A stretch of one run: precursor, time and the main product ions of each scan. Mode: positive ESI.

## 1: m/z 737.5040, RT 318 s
> 50 %: 737.504
≤ 10 %: 184.054 349.227 735.475 735.404 437.187 345.195 735.363 209.098 350.236 387.207 209.063

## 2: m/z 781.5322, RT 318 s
> 50 %: 781.530
≤ 10 %: 321.230 184.055 481.290 317.197 483.310 437.189 349.230 603.534 465.299 467.310 469.330 466.307 779.508 604.537 337.222 279.109 353.192 468.306 305.154 471.341 779.441 419.172 95.056 322.233 482.296 275.151 292.180

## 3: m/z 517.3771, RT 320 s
> 50 %: 255.197
10–50 %: 161.112 359.249 256.201 147.095 360.256 145.077 515.315
≤ 10 %: 349.176 173.112 133.076 159.097 119.058 184.056 149.110 105.042 257.198 131.060

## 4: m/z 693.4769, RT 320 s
> 50 %: 693.476
≤ 10 %: 184.055 349.226 691.420 295.139 396.264 365.218 395.266 265.128 690.417 195.080 281.124 373.191 209.098 333.158 221.101 306.199 673.415 368.231 363.207 365.194 303.145 383.206 351.244 301.122 144.082 263.120 371.206

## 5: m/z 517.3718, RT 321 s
> 50 %: 517.369
10–50 %: 255.197
≤ 10 %: 161.111 359.247 256.201 147.093 145.078 360.252 133.076 159.095 107.058 515.332 349.174 173.112 95.056 515.295 162.114 514.320 199.131 93.042 131.057 121.075 148.101 361.263 119.060

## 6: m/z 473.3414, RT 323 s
> 50 %: 473.341
10–50 %: 470.331
≤ 10 %: 471.335 424.327 189.143 163.126 107.058 135.094 145.080 305.145 187.130 149.110 121.074 201.146 177.145 95.057 471.262 235.152 105.040 409.341 247.153 147.092 161.111 173.110 191.161 133.077 425.326 121.039

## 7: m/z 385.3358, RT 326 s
> 50 %: 268.286 310.298
10–50 %: 385.337 269.289 292.287 109.073 311.300 97.037 149.109 121.075 95.055 103.023 282.306
≤ 10 %: 83.054 101.043 81.038 97.071 111.091 107.058 135.093 123.090 96.051 111.052 93.041 275.259 383.344 69.038 293.289

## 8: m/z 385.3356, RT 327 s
> 50 %: 268.287
10–50 %: 310.301 292.288 311.299 269.292 385.336 97.036
≤ 10 %: 97.072 95.056 121.076 83.054 149.112 293.277 109.075 107.058 103.021 312.298 111.090 135.094 275.260 93.040 96.054 123.093 81.038 100.046 325.300 69.036 294.272

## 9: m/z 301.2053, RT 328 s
> 50 %: 133.077
10–50 %: 159.095 173.112 131.062 117.043 185.115 105.042 143.063 147.093
≤ 10 %: 145.078 109.074 199.128 157.079 129.045 134.081 91.025 118.049 301.202 171.097 132.066 93.040 95.056 255.193 213.145 174.115 181.083 160.098 119.060

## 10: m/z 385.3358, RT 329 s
> 50 %: 268.287 310.299
10–50 %: 292.289 311.295 97.035 269.292 385.337 109.072 95.056 97.073 293.289 103.023 83.055 294.274
≤ 10 %: 149.108 123.091 282.300 93.041 96.051 71.053 85.009 107.058 111.090 100.046 111.055 122.077 275.260 82.039

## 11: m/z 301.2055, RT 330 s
> 50 %: 133.077
10–50 %: 159.095 131.061 173.112 117.043 185.113 143.063 109.073 105.042
≤ 10 %: 134.082 145.081 174.114 213.145 255.195 181.082 169.079 157.080 91.024 147.096 129.045 223.131 115.028 123.090 118.050 132.064 119.059 160.098 199.131

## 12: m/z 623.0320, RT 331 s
> 50 %: 623.032 540.005
10–50 %: 477.986 558.015 393.964 455.982 475.990 413.972 415.966 331.944
≤ 10 %: 351.952 541.007 289.932 457.979 269.923 353.947 287.934 478.986

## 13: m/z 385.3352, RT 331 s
> 50 %: 268.287 310.299
10–50 %: 311.297 292.289 385.338 109.074 269.289 97.071 103.022 149.109 83.054 282.301 95.058
≤ 10 %: 121.076 123.090 69.038 293.278 324.312 111.090 97.036 294.271 125.107 137.110 325.319 93.042

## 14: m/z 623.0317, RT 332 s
> 50 %: 623.032 540.004
10–50 %: 477.984 558.014 475.990 393.964 455.982 415.967 413.971
≤ 10 %: 331.944 541.006 351.952 457.979 333.940 290.915 373.956 289.931 353.946 287.936 395.960

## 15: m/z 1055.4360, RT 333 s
> 50 %: 1055.437
≤ 10 %: 625.248 539.206 367.128 711.283 797.326 453.169 969.399 155.050 626.249 184.060 798.334 883.357 712.306 423.307 445.279 884.368 385.337 1052.668 1053.684 1053.604 656.194 281.083 540.219 1052.517 368.125 475.293 970.419

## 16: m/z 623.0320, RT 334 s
> 50 %: 623.032 540.004
10–50 %: 477.985 558.015 393.965 475.991 455.983 415.967 413.971 541.007 331.944
≤ 10 %: 351.951 289.932 353.948 457.978 559.018 478.983

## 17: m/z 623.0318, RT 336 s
> 50 %: 623.032 540.004
10–50 %: 477.986 558.016 393.965 475.989 455.983 413.972 415.967
≤ 10 %: 541.006 331.944 351.951 289.933 457.980 353.947 291.926 333.940

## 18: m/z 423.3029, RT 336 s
> 50 %: 423.303
10–50 %: 421.280
≤ 10 %: 137.108 405.310 83.055 107.055 183.095 191.089 173.073 397.256 135.093 194.099 181.084 131.061 145.078 159.092 237.148 149.072 201.145 409.338 69.038 147.058 164.131

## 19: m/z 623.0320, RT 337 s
> 50 %: 623.032 540.004
10–50 %: 477.986 558.015 475.990 455.982 393.964 413.971 415.967
≤ 10 %: 331.943 541.009 351.952 289.931 457.980 353.948 395.959 269.924 605.238 287.936

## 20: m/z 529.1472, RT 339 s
> 50 %: 529.146 485.120 457.124
10–50 %: 486.122 458.126 413.096 441.092 467.108 439.113 414.099
≤ 10 %: 483.104 527.332 487.128 442.094 468.112 440.119 423.082 459.130 527.129 385.059 415.110 397.100 456.116 386.071 484.109 412.090

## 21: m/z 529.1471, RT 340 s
> 50 %: 485.120 457.124 529.147
10–50 %: 413.096 486.123 458.129 441.093 414.100 467.107 439.113
≤ 10 %: 483.103 468.112 423.080 442.096 459.131 415.108 397.101 487.128 440.114 527.332 371.086 412.084 456.118

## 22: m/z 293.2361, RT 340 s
> 50 %: 95.057 81.039
10–50 %: 109.074 123.091 131.061 107.058 93.040 135.093 145.079 121.075 67.021 133.076 149.111 91.024
≤ 10 %: 173.113 159.092 105.041 137.110 79.023 119.058 177.108 110.076 187.128 163.126 123.056 147.092 151.088 149.074

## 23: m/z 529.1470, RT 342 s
> 50 %: 485.120 457.124 529.146
10–50 %: 486.124 413.098 458.127 441.092 439.110 467.108
≤ 10 %: 414.098 483.102 442.093 397.100 440.118 487.127 423.079 459.127 412.087 371.087

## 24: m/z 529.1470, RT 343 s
> 50 %: 457.124 485.120 529.148
10–50 %: 458.128 413.097 486.123 441.094 467.107 439.110 414.100
≤ 10 %: 487.124 415.109 423.084 397.097 440.113 483.102 442.097 412.086 468.114 459.132 456.113 527.416

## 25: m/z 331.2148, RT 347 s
> 50 %: 331.214
10–50 %: 133.077 161.112 95.057
≤ 10 %: 147.093 107.058 137.072 175.128 79.024 81.037 315.299 149.001 93.040 109.074

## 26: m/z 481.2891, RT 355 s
> 50 %: 481.289
10–50 %: 355.216
≤ 10 %: 356.220 373.229 357.223 479.322

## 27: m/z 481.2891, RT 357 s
> 50 %: 481.289 355.216
10–50 %: 356.219
≤ 10 %: 373.229 357.222

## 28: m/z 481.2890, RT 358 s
> 50 %: 481.289 355.216
10–50 %: 356.220
≤ 10 %: 373.227

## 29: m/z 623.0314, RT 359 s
> 50 %: 623.032 540.005
10–50 %: 477.986 558.016 393.965 475.991 455.984 415.967 413.970
≤ 10 %: 331.943 541.006 351.953 538.257 565.243 457.980 269.923 289.934 353.946 274.921 290.914

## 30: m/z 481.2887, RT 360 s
> 50 %: 481.288
10–50 %: 355.216 356.219
≤ 10 %: 255.087 168.045 479.344 373.225 140.047

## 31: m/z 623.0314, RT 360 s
> 50 %: 623.031 540.004
10–50 %: 477.986 558.014 393.964 475.991 455.983 413.971 415.965 538.255 331.945
≤ 10 %: 541.006 565.245 351.952 457.979 289.931 373.959 269.924 290.916 521.251 125.966 395.961 566.250

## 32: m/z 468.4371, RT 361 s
> 50 %: 368.345 311.284 468.437
10–50 %: 369.348 312.288 102.063 328.312
≤ 10 %: 123.093 465.337 329.315 85.034 466.351 109.074

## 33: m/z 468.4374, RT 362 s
> 50 %: 368.345 311.284
10–50 %: 468.438 369.349 328.312 312.288 102.064
≤ 10 %: 466.350 85.034 453.331 465.333 123.091

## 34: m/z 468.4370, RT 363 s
> 50 %: 368.345 311.284 468.438
10–50 %: 369.348 312.287 328.311 102.063
≤ 10 %: 123.092 85.034 465.348 453.331 329.310 370.349 447.281 135.093 313.286 412.370

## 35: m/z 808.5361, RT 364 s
> 50 %: 184.054 599.503
10–50 %: 491.368 600.505 615.501 352.142 180.119 614.381 337.267
≤ 10 %: 255.088 263.222 492.373 278.104 633.508 296.114 109.073 616.501 601.510 306.268 507.364 808.538 279.219 119.061 245.212 185.059 123.092 155.085 805.505

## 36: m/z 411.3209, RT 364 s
> 50 %: 83.055 133.076 105.041 375.297 213.150 121.075 199.130 147.093 95.056 249.150 157.081 159.094 143.061 97.072 104.043 411.321 185.115 171.095 145.078 223.131 187.127
10–50 %: 117.043 175.092 251.163 131.060 269.180 393.310 173.079

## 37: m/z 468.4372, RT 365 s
> 50 %: 368.345 311.284 468.436
10–50 %: 369.349 312.288 102.063 328.312
≤ 10 %: 123.091 329.316 465.331 370.353 184.151 447.283

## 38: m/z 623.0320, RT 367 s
> 50 %: 623.032 540.004
10–50 %: 477.986 558.015 455.982 393.963 475.991 415.967 413.972
≤ 10 %: 331.946 541.006 289.932 351.952 457.979 353.946 291.927 373.958 395.958 333.939 290.917 478.981

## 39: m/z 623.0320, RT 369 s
> 50 %: 623.032 540.004
10–50 %: 477.986 558.015 393.964 475.990 455.983 541.008 331.944 415.967
≤ 10 %: 413.972 351.949 289.931 353.947 457.978 329.948 287.936 290.917 395.960

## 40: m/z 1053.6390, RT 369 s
> 50 %: 593.277
10–50 %: 594.279 595.281

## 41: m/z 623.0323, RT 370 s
> 50 %: 623.032 540.005
10–50 %: 477.986 558.015 393.964 475.990 455.983 415.968 413.969
≤ 10 %: 541.006 331.944 351.951 289.930 457.975 621.272 353.948 290.914 291.928 269.924

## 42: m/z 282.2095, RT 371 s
> 50 %: 282.210 134.072
10–50 %: 211.117
≤ 10 %: 210.110 135.075 170.077

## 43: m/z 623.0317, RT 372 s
> 50 %: 623.031 540.004
10–50 %: 477.985 558.017 475.990 393.963 455.982 621.272 413.972 415.965
≤ 10 %: 541.006 331.945 351.951 478.985 289.930 457.981 559.021 290.916

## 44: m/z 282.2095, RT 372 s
> 50 %: 282.210 134.072
10–50 %: 210.112 211.118 135.075

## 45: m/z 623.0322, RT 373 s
> 50 %: 623.032 540.004
10–50 %: 477.987 558.015 393.964 475.990 455.983
≤ 10 %: 541.005 413.969 415.966 331.944 351.951 289.932 621.270 395.959 457.981 478.984 291.928 353.948

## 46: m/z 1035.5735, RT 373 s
> 50 %: 1035.571 1002.573
10–50 %: 1003.575 969.575 259.155 561.266 970.576 593.276 489.205 1004.576 694.369 971.586 733.431 937.587 732.427 260.160 637.297 936.584 255.068 528.266 693.359 594.276 709.358
≤ 10 %: 766.432 750.427 562.264 475.196 545.272

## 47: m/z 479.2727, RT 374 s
> 50 %: 479.273
10–50 %: 477.326 355.216
≤ 10 %: 356.222 476.307 203.089 157.079 373.233 95.056 357.227 169.082 120.061 476.368 105.041 107.059 161.109 93.041 477.188

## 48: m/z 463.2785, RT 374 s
> 50 %: 463.277
10–50 %: 355.216 356.220
≤ 10 %: 373.231 177.070 145.076 165.070 191.088 177.143 461.319

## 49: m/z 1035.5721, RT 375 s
> 50 %: 1035.572 1002.576
10–50 %: 1003.578 969.576 259.157 970.579 489.208 561.265 1004.576 260.158 971.592 693.360 528.263 733.424 545.274 637.304 562.271
≤ 10 %: 255.069 937.576 594.272 593.273 694.370 765.419 709.358 341.113 695.380 936.580 938.589

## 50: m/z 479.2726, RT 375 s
> 50 %: 479.273
10–50 %: 355.215 477.329
≤ 10 %: 356.219 109.075 245.178 139.016 245.104 251.111 219.119 111.057 147.094 373.224

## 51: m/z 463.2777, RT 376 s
> 50 %: 463.277
10–50 %: 355.216
≤ 10 %: 356.220 373.229 131.022

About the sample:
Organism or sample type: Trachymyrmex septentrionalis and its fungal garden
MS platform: impact HD
Latitude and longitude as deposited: 34.59 N, 78.45 W
Extract: dichloromethane:methanol 2:1
Material: fungus garden
Dataset: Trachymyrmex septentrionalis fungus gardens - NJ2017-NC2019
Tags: Trachymyrmex septentrionalis, Fungus garden, Fungus-growing ants
Accession: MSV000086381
